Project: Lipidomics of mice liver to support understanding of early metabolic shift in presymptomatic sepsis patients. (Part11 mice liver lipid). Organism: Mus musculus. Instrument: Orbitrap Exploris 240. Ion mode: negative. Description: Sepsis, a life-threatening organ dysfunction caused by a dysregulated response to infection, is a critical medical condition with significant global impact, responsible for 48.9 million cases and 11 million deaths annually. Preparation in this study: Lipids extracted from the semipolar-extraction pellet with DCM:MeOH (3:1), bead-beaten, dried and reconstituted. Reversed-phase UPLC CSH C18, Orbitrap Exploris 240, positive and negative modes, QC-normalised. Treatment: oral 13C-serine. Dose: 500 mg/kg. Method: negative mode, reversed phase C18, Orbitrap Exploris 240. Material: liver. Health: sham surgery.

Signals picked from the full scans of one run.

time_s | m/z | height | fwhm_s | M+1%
441 | 1024.504 | 3.8e5 | 15 | 59
445 | 210.950 | 1.8e6 | 10 | -
445 | 256.955 | 1.7e6 | 10 | -
445 | 299.002 | 6.5e5 | 10 | 8
446 | 304.914 | 5.6e5 | 8 | -
447 | 249.978 | 5.6e5 | 3 | -
447 | 235.926 | 5.0e5 | 3 | -
448 | 920.563 | 7.4e5 | 10 | 61
449 | 747.518 | 1.0e6 | 9 | 48
449 | 982.533 | 3.8e5 | 9 | 63
449 | 924.497 | 3.6e5 | 8 | 64
449 | 856.510 | 1.5e6 | 7 | 52
449 | 918.481 | 8.5e5 | 7 | 59
449 | 869.165 | 4.0e5 | 6 | 83
450 | 852.575 | 8.6e6 | 10 | 55
450 | 861.551 | 1.2e6 | 7 | 49
450 | 648.482 | 3.6e5 | 5 | 44
450 | 788.523 | 1.9e7 | 8 | 53
450 | 743.139 | 7.6e6 | 7 | 68
450 | 810.528 | 2.7e6 | 7 | 53
450 | 833.189 | 6.2e5 | 8 | 83
451 | 817.156 | 5.9e5 | 6 | 77
451 | 580.494 | 5.2e5 | 8 | 42
451 | 789.144 | 4.6e5 | 6 | 67
452 | 803.196 | 5.2e5 | 7 | 74
454 | 203.087 | 4.1e5 | 12 | -
455 | 792.531 | 1.3e6 | 14 | 50
455 | 872.554 | 7.2e5 | 13 | 35
456 | 802.560 | 9.1e7 | 9 | 51
456 | 819.550 | 5.0e5 | 23 | 51
456 | 494.245 | 4.2e5 | 39 | -
456 | 714.147 | 3.6e5 | 6 | 66
457 | 932.517 | 2.3e6 | 12 | 51
457 | 595.101 | 1.4e6 | 7 | 56
457 | 886.518 | 4.3e5 | 10 | -
458 | 854.522 | 6.9e5 | 12 | 51
458 | 1001.507 | 5.3e5 | 14 | -
458 | 713.147 | 4.5e5 | 7 | -
458 | 870.547 | 4.0e6 | 13 | 56
458 | 667.141 | 3.5e6 | 8 | 61
458 | 794.532 | 6.2e5 | 13 | -
458 | 916.540 | 3.9e5 | 13 | 59
459 | 346.018 | 6.2e5 | 26 | 15
459 | 860.519 | 3.9e5 | 14 | -
460 | 493.242 | 1.3e6 | 38 | -
460 | 1000.505 | 8.2e5 | 14 | -
460 | 221.025 | 1.2e6 | 38 | 8
460 | 938.534 | 8.2e5 | 14 | 55
461 | 206.973 | 6.9e6 | 39 | 5
463 | 256.955 | 1.8e6 | 55 | -
464 | 210.950 | 1.9e6 | 55 | -
464 | 299.002 | 8.9e5 | 22 | -
469 | 818.547 | 5.8e5 | 11 | -
469 | 1026.520 | 4.3e5 | 13 | 55
469 | 828.575 | 2.0e7 | 10 | 54
469 | 896.563 | 1.6e6 | 11 | 56
469 | 958.533 | 8.5e5 | 12 | 61
469 | 864.575 | 7.5e5 | 10 | 62
469 | 964.549 | 4.4e5 | 13 | 52
469 | 743.138 | 3.6e5 | 8 | -
471 | 738.507 | 2.4e7 | 8 | 49
471 | 806.495 | 1.7e6 | 10 | 55
471 | 868.465 | 1.2e6 | 9 | 48
471 | 936.452 | 5.3e5 | 10 | 51
471 | 874.482 | 4.9e5 | 10 | 52
480 | 1032.091 | 1.3e6 | 8 | 68
480 | 1071.179 | 4.0e5 | 9 | 101
481 | 1030.093 | 9.2e5 | 8 | 87
481 | 1021.197 | 7.5e6 | 9 | 89
481 | 943.203 | 1.5e6 | 9 | 62
481 | 941.205 | 1.3e6 | 9 | -
481 | 970.223 | 6.7e5 | 9 | 57
481 | 969.224 | 6.6e5 | 10 | -
481 | 1019.221 | 5.9e5 | 10 | 90
482 | 239.060 | 1.5e6 | 10 | -
482 | 942.206 | 1.3e6 | 9 | -
482 | 1073.178 | 3.6e5 | 9 | 63
483 | 951.234 | 5.9e6 | 9 | 89
483 | 313.078 | 2.3e6 | 9 | 21
483 | 1042.120 | 1.4e6 | 9 | 69
483 | 1040.122 | 1.2e6 | 9 | 94
483 | 223.028 | 9.4e5 | 10 | -
483 | 1034.090 | 7.8e5 | 8 | 55
483 | 968.224 | 7.9e5 | 10 | -
483 | 1050.152 | 6.2e5 | 10 | 94
484 | 894.481 | 1.0e6 | 10 | 53
485 | 764.523 | 1.8e7 | 10 | 50
485 | 832.510 | 1.8e6 | 9 | 51
485 | 900.498 | 4.6e5 | 10 | 60
485 | 887.566 | 4.6e5 | 8 | 64
486 | 962.468 | 5.5e5 | 10 | 57
488 | 797.604 | 2.3e6 | 10 | 48
488 | 833.189 | 6.7e5 | 8 | 74
488 | 947.181 | 6.2e5 | 10 | 90
489 | 743.139 | 6.1e6 | 8 | 67
489 | 869.165 | 7.2e5 | 9 | 76
489 | 789.144 | 4.2e5 | 8 | 73
490 | 850.482 | 3.8e5 | 9 | -
490 | 852.575 | 8.2e5 | 16 | 63
490 | 912.452 | 4.6e5 | 9 | 50
491 | 714.508 | 1.3e7 | 9 | 46
491 | 782.495 | 1.3e6 | 9 | 52
491 | 844.465 | 7.4e5 | 9 | 51
492 | 790.536 | 4.3e5 | 9 | 54
495 | 746.512 | 1.3e6 | 9 | 49
500 | 899.565 | 5.2e5 | 9 | 52
504 | 776.523 | 1.3e6 | 9 | 53
506 | 808.510 | 1.2e6 | 10 | 54
506 | 840.575 | 9.1e5 | 10 | 52
506 | 870.481 | 8.0e5 | 10 | 51
506 | 816.576 | 5.0e5 | 11 | 61
506 | 876.498 | 4.2e5 | 11 | 52
506 | 740.523 | 1.3e7 | 9 | 48
508 | 219.845 | 6.0e5 | 78 | -
508 | 938.467 | 4.6e5 | 10 | 56
510 | 221.842 | 3.6e5 | 79 | -
520 | 764.523 | 1.2e6 | 14 | 53
524 | 304.914 | 7.3e5 | 106 | -
527 | 816.575 | 1.3e6 | 11 | 49
537 | 722.512 | 2.0e6 | 9 | 44
537 | 341.049 | 4.6e5 | 107 | -
538 | 854.591 | 4.1e5 | 9 | 49
540 | 1008.549 | 8.8e5 | 11 | 57
540 | 868.562 | 5.3e5 | 11 | 58
540 | 1014.565 | 4.6e5 | 11 | 58
540 | 878.591 | 1.5e7 | 10 | 57
540 | 946.578 | 1.7e6 | 11 | 57
540 | 775.596 | 3.6e5 | 10 | 46
541 | 249.978 | 4.8e5 | 3 | 10
541 | 239.949 | 4.0e5 | 3 | -
541 | 235.926 | 3.6e5 | 3 | -
542 | 1076.536 | 5.0e5 | 11 | 67
544 | 752.523 | 1.4e6 | 9 | 48
546 | 748.528 | 5.5e5 | 14 | 48
548 | 778.560 | 1.8e6 | 11 | 46
554 | 242.943 | 4.1e5 | 92 | -
561 | 854.591 | 4.5e5 | 11 | 53
561 | 790.539 | 3.9e5 | 11 | -
564 | 862.534 | 3.6e5 | 12 | -
566 | 872.563 | 2.4e6 | 12 | 57
566 | 935.536 | 7.2e5 | 11 | -
566 | 1003.524 | 4.5e5 | 12 | 34
566 | 856.538 | 4.2e5 | 13 | -
566 | 804.575 | 2.3e7 | 11 | 49
566 | 794.547 | 8.0e5 | 11 | 50
567 | 728.523 | 5.7e5 | 9 | 41
568 | 1002.520 | 7.1e5 | 13 | -
568 | 940.549 | 6.9e5 | 13 | 54
568 | 934.533 | 1.3e6 | 12 | -
569 | 817.157 | 3.6e5 | 13 | 82
570 | 961.212 | 5.2e5 | 9 | 79
579 | 572.481 | 1.7e6 | 9 | 46
579 | 582.510 | 5.2e6 | 9 | 44
579 | 650.497 | 2.9e6 | 8 | 42
579 | 985.552 | 5.6e5 | 14 | 38
579 | 990.566 | 4.6e5 | 16 | -
579 | 652.473 | 4.5e5 | 8 | 41
579 | 906.557 | 3.8e5 | 13 | 51
581 | 920.497 | 1.2e6 | 12 | -
581 | 202.079 | 1.1e6 | 13 | 12
581 | 599.500 | 9.5e5 | 9 | 37
581 | 988.484 | 5.5e5 | 14 | -
582 | 854.591 | 2.2e7 | 12 | 54
582 | 858.526 | 2.0e6 | 13 | 59
582 | 844.562 | 5.8e5 | 14 | -
582 | 926.514 | 4.6e5 | 15 | 66
582 | 1052.536 | 4.5e5 | 15 | 60
583 | 790.539 | 2.6e7 | 11 | 55
583 | 922.578 | 1.9e6 | 14 | 57
583 | 921.500 | 6.9e5 | 13 | -
584 | 830.591 | 3.5e6 | 13 | 54
584 | 984.549 | 1.1e6 | 12 | -
587 | 803.105 | 5.0e5 | 10 | 74
589 | 493.242 | 1.2e6 | 39 | 28
589 | 880.606 | 9.2e5 | 11 | 54
589 | 816.554 | 5.5e5 | 9 | 51
596 | 219.845 | 4.6e5 | 15 | -
603 | 766.539 | 1.1e6 | 11 | 51
604 | 206.973 | 6.6e6 | 27 | 5
604 | 202.079 | 7.8e5 | 13 | 12
605 | 967.569 | 4.4e5 | 14 | -
606 | 820.563 | 9.8e5 | 13 | -
607 | 830.591 | 3.3e7 | 11 | 53
607 | 960.549 | 1.7e6 | 13 | 55
607 | 965.195 | 6.1e5 | 8 | 90
607 | 914.552 | 3.5e5 | 14 | -
608 | 898.578 | 3.3e6 | 13 | 53
608 | 1028.536 | 8.9e5 | 14 | 57
608 | 966.565 | 8.5e5 | 14 | -
608 | 882.553 | 5.5e5 | 14 | -
608 | 821.566 | 5.5e5 | 13 | 79
608 | 847.580 | 3.7e5 | 13 | -
609 | 221.025 | 1.2e6 | 27 | 9
609 | 888.550 | 4.0e5 | 15 | -
609 | 346.018 | 5.7e5 | 28 | 14
610 | 716.523 | 7.3e5 | 12 | -
612 | 717.527 | 3.7e5 | 11 | -
614 | 856.606 | 6.5e5 | 13 | 55
614 | 341.049 | 4.7e5 | 37 | 14
617 | 219.845 | 4.7e5 | 13 | -
619 | 242.943 | 3.8e5 | 14 | -
625 | 766.612 | 3.7e5 | 11 | -
625 | 835.529 | 2.3e6 | 13 | 36
625 | 964.483 | 1.3e6 | 15 | -
625 | 743.139 | 1.1e6 | 8 | 71
625 | 770.551 | 5.1e5 | 12 | -
625 | 900.521 | 4.4e5 | 11 | 48
626 | 202.079 | 1.3e6 | 12 | 12
626 | 903.517 | 6.4e5 | 15 | -
627 | 864.506 | 6.7e5 | 14 | -
627 | 928.513 | 6.4e5 | 12 | 52
627 | 1124.170 | 5.2e5 | 11 | -
627 | 314.078 | 5.1e5 | 9 | -
627 | 834.526 | 4.4e6 | 14 | -
627 | 387.097 | 7.3e5 | 9 | 35
627 | 880.520 | 4.8e5 | 14 | 58
628 | 766.539 | 5.7e7 | 12 | 50
628 | 896.496 | 2.5e6 | 14 | 56
628 | 850.500 | 4.4e5 | 14 | -
628 | 886.483 | 4.1e5 | 15 | 56
629 | 1025.252 | 1.1e7 | 9 | 93
629 | 239.060 | 2.4e6 | 9 | -
629 | 902.513 | 1.1e6 | 15 | -
629 | 1125.172 | 4.9e5 | 10 | 107
629 | 297.047 | 4.1e5 | 9 | 19
629 | 851.511 | 3.9e5 | 15 | 61
629 | 313.078 | 2.3e6 | 9 | -
629 | 223.028 | 1.9e6 | 9 | -
629 | 742.539 | 1.1e6 | 12 | 49
629 | 965.488 | 7.1e5 | 15 | 46
629 | 824.497 | 6.6e5 | 15 | 45
629 | 1093.240 | 6.2e5 | 12 | 86
630 | 1015.223 | 1.3e6 | 10 | 89
630 | 1042.242 | 1.1e6 | 10 | 98
630 | 898.503 | 5.1e5 | 13 | 28
631 | 1026.449 | 4.3e5 | 15 | -
632 | 1117.138 | 5.4e5 | 12 | -
632 | 1032.471 | 4.3e5 | 16 | 66
633 | 1095.216 | 1.9e6 | 14 | 93
633 | 1114.140 | 5.1e5 | 14 | 102
634 | 1116.139 | 6.7e5 | 14 | -
634 | 1106.110 | 4.1e5 | 14 | -
635 | 792.554 | 1.7e6 | 11 | 52
637 | 219.845 | 5.1e5 | 155 | -
651 | 202.079 | 5.1e5 | 14 | -
652 | 777.473 | 1.1e6 | 10 | 50
652 | 773.499 | 7.2e5 | 10 | 47
653 | 705.512 | 7.6e5 | 9 | 51
653 | 776.341 | 1.0e6 | 12 | 51
653 | 786.369 | 6.2e5 | 11 | 47
654 | 742.539 | 1.4e7 | 11 | 48
654 | 857.610 | 4.5e5 | 13 | -
655 | 810.526 | 1.6e6 | 12 | 47
655 | 872.496 | 9.9e5 | 11 | 50
655 | 878.513 | 5.1e5 | 12 | 50
655 | 940.484 | 5.8e5 | 12 | 53
657 | 856.606 | 8.3e5 | 13 | -
657 | 299.002 | 5.4e5 | 40 | -
659 | 249.978 | 8.3e5 | 3 | 7
659 | 235.926 | 6.0e5 | 3 | -
659 | 215.868 | 4.2e5 | 4 | -
659 | 239.949 | 3.8e5 | 3 | -
660 | 774.544 | 6.0e5 | 11 | 51
695 | 780.554 | 3.8e5 | 13 | 54
701 | 844.607 | 5.2e5 | 15 | 54
703 | 768.554 | 3.8e5 | 12 | -
704 | 792.554 | 3.7e5 | 12 | -
709 | 304.914 | 8.2e5 | 180 | -
714 | 750.544 | 5.9e5 | 13 | 48
724 | 780.554 | 6.9e5 | 12 | 52
751 | 1035.230 | 3.6e5 | 11 | 89
752 | 832.607 | 1.7e6 | 15 | 54
785 | 752.341 | 4.9e5 | 8 | 45
786 | 749.499 | 5.4e5 | 5 | 44
786 | 753.474 | 4.7e5 | 6 | 49
786 | 681.512 | 8.3e5 | 6 | 44
790 | 1169.237 | 4.5e6 | 4 | 107
790 | 1180.128 | 8.9e5 | 4 | 66
790 | 1190.159 | 8.2e5 | 4 | 62
790 | 1178.126 | 4.5e5 | 4 | 116
790 | 203.074 | 3.6e5 | 3 | -
791 | 202.079 | 3.5e6 | 3 | 14
791 | 1091.241 | 3.0e6 | 4 | 73
791 | 1089.242 | 2.2e6 | 4 | 95
791 | 1116.264 | 1.5e6 | 4 | 91
791 | 1167.258 | 1.2e6 | 5 | 104
791 | 203.087 | 8.3e5 | 3 | -
791 | 387.097 | 6.8e5 | 4 | 27
791 | 858.622 | 5.5e5 | 6 | 71
791 | 224.027 | 5.1e5 | 4 | -
791 | 297.047 | 3.6e5 | 5 | -
792 | 1100.272 | 1.4e7 | 4 | 94
792 | 1099.271 | 1.2e7 | 4 | -
792 | 239.060 | 4.5e6 | 4 | -
792 | 223.028 | 4.2e6 | 4 | -
792 | 744.554 | 1.8e6 | 5 | 53
792 | 313.078 | 1.7e6 | 4 | 24
792 | 1188.158 | 6.3e5 | 5 | 103
792 | 240.059 | 5.8e5 | 4 | -
792 | 241.056 | 4.7e5 | 4 | -
792 | 225.025 | 4.2e5 | 4 | -
792 | 965.195 | 2.5e6 | 4 | 93
792 | 1027.161 | 9.5e5 | 4 | -
792 | 876.145 | 9.5e5 | 4 | 75
792 | 875.145 | 8.6e5 | 4 | -
792 | 1025.162 | 8.3e5 | 8 | 98
792 | 1072.167 | 4.9e5 | 4 | 67
792 | 440.889 | 4.1e5 | 156 | -
792 | 1071.166 | 3.8e5 | 5 | -
793 | 707.528 | 1.2e6 | 5 | 42
793 | 242.943 | 7.8e5 | 155 | -
793 | 779.489 | 5.9e5 | 5 | 52
793 | 491.359 | 4.9e5 | 7 | 34
794 | 1185.734 | 5.5e5 | 5 | 67
794 | 770.570 | 4.4e5 | 6 | 57
794 | 775.515 | 4.8e5 | 5 | 44
795 | 493.242 | 9.6e5 | 24 | 26
795 | 843.659 | 6.7e5 | 5 | 51
797 | 794.570 | 1.3e6 | 4 | 49
797 | 817.644 | 4.5e5 | 5 | 49
803 | 1025.162 | 1.6e6 | 5 | 96
803 | 1012.201 | 5.0e5 | 7 | 85
803 | 770.570 | 3.8e5 | 5 | -
804 | 802.575 | 5.7e5 | 5 | 51
804 | 778.575 | 3.8e5 | 4 | 48
804 | 607.328 | 3.8e5 | 23 | -
807 | 1011.200 | 4.6e5 | 7 | -
809 | 965.195 | 2.2e6 | 4 | 97
809 | 968.193 | 1.1e6 | 4 | 54
809 | 1079.187 | 9.5e5 | 4 | 103
809 | 1003.170 | 7.8e5 | 4 | 58
809 | 875.144 | 7.6e5 | 3 | -
809 | 876.145 | 6.9e5 | 3 | -
809 | 877.143 | 6.2e5 | 3 | 61
809 | 1002.172 | 6.0e5 | 4 | -
809 | 1001.171 | 5.8e5 | 4 | -
809 | 1028.191 | 4.6e5 | 3 | 89
812 | 951.234 | 2.1e6 | 3 | 79
812 | 1020.222 | 6.5e5 | 3 | 86
812 | 1019.221 | 6.2e5 | 4 | -
812 | 943.203 | 4.8e5 | 4 | 64
812 | 941.205 | 4.3e5 | 4 | 91
814 | 1109.250 | 8.0e5 | 3 | 93
814 | 1002.172 | 4.7e5 | 5 | -
814 | 965.195 | 2.4e6 | 4 | 91
814 | 875.145 | 8.1e5 | 4 | -
814 | 876.146 | 7.6e5 | 4 | 87
815 | 1011.200 | 5.9e5 | 4 | 93
815 | 1026.163 | 4.6e5 | 8 | -
816 | 993.649 | 1.1e6 | 5 | 65
816 | 847.645 | 8.1e5 | 4 | 61
816 | 915.632 | 5.7e5 | 5 | 60
816 | 1262.179 | 5.7e5 | 5 | 124
816 | 778.575 | 5.4e5 | 4 | 52
816 | 1123.607 | 3.9e5 | 3 | 37
816 | 857.675 | 1.3e7 | 4 | 57
816 | 1173.290 | 1.0e7 | 3 | 109
816 | 1243.256 | 5.5e6 | 3 | 96
816 | 223.028 | 3.9e6 | 3 | -
816 | 239.060 | 3.3e6 | 3 | -
816 | 925.662 | 2.8e6 | 5 | 59
816 | 1165.260 | 2.6e6 | 3 | 75
816 | 202.079 | 2.3e6 | 5 | 16
816 | 1163.262 | 1.7e6 | 3 | 113
816 | 313.078 | 1.6e6 | 3 | 29
816 | 987.632 | 6.7e5 | 4 | 52
816 | 203.087 | 6.5e5 | 4 | -
816 | 1272.210 | 5.4e5 | 3 | 103
816 | 297.047 | 4.9e5 | 3 | -
816 | 1055.619 | 4.8e5 | 5 | 55
816 | 224.027 | 4.3e5 | 3 | -
816 | 240.059 | 3.6e5 | 3 | -
816 | 1199.287 | 3.6e5 | 3 | 118
817 | 1241.276 | 1.4e6 | 4 | 110
817 | 1190.279 | 1.1e6 | 4 | 118
817 | 225.025 | 4.3e5 | 3 | -
817 | 1061.637 | 3.9e5 | 5 | 68
817 | 942.647 | 3.7e5 | 4 | -
817 | 241.056 | 3.6e5 | 3 | -
818 | 831.659 | 5.9e6 | 5 | 56
818 | 899.646 | 1.4e6 | 5 | 51
818 | 967.634 | 5.0e5 | 5 | 59
818 | 821.631 | 4.0e5 | 4 | 45
818 | 744.140 | 3.7e5 | 3 | 67
818 | 815.178 | 4.8e5 | 3 | 82
818 | 1025.162 | 4.3e5 | 8 | -
818 | 743.139 | 4.2e5 | 4 | -
818 | 1027.162 | 4.2e5 | 8 | 59
819 | 1116.212 | 7.5e5 | 7 | 94
819 | 1115.211 | 6.5e5 | 8 | -
819 | 729.473 | 4.0e5 | 3 | 43
822 | 683.528 | 5.5e5 | 4 | 43
822 | 751.515 | 3.9e5 | 4 | 42
825 | 378.918 | 4.9e5 | 260 | 9
825 | 310.931 | 4.4e5 | 132 | -
826 | 815.178 | 9.1e5 | 3 | 76
826 | 709.543 | 6.8e5 | 4 | 50
826 | 593.122 | 6.2e5 | 3 | 52
826 | 905.228 | 5.2e5 | 3 | 82
826 | 1019.221 | 4.7e5 | 4 | 91
